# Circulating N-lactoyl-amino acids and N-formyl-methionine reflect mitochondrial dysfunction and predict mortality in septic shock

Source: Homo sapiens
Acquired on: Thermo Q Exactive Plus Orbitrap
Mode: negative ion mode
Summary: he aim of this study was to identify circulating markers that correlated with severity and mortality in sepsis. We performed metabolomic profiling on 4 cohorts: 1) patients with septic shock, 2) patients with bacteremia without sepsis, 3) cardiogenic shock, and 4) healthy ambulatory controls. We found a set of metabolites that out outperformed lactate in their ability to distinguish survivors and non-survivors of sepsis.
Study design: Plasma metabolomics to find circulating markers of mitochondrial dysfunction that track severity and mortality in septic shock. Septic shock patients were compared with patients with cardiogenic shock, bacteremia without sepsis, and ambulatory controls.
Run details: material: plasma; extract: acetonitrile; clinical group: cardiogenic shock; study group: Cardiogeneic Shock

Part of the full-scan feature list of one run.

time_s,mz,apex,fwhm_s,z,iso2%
255,158.082,1.9e5,7,-,-
255,98.967,1.5e5,37,-,-
255,250.982,9.1e4,9,-,-
255,186.077,8.9e4,6,-,-
255,229.049,8.4e4,6,-,-
255,209.934,6.3e4,7,-,-
255,199.170,5.4e4,52,-,-
255,169.834,4.7e4,6,-,-
255,179.108,4.2e4,5,-,-
255,132.921,3.9e4,22,-,-
255,74.033,3.9e4,8,-,-
255,275.036,3.6e4,22,-,-
255,173.082,3.3e4,10,-,-
255,187.019,3.3e4,11,-,-
255,242.985,2.9e4,47,-,-
255,127.077,2.9e4,10,-,-
255,255.822,2.6e4,9,-,-
255,476.183,2.5e4,7,-,-
256,541.266,2.2e5,6,1,-
256,838.843,2.1e5,6,1,-
256,90.206,1.5e5,5,-,-
256,280.053,1.3e5,6,-,-
256,233.078,1.3e5,6,-,-
256,143.046,9.4e4,6,-,-
256,869.782,7.4e4,5,-,-
256,168.836,5.8e4,22,-,-
256,296.074,5.7e4,6,-,-
256,119.045,5.5e4,9,-,-
256,282.050,5.1e4,5,-,-
256,871.780,4.6e4,5,-,-
256,284.268,3.8e4,25,-,-
256,90.204,3.3e4,5,-,-
256,98.044,3.1e4,31,-,-
256,118.005,2.6e4,35,-,-
258,775.847,5.6e5,7,1,-
258,91.051,2.8e5,6,-,-
258,833.806,2.0e5,7,1,33
258,835.868,1.1e5,7,-,-
258,103.015,5.8e4,5,-,-
258,110.036,4.7e4,50,-,-
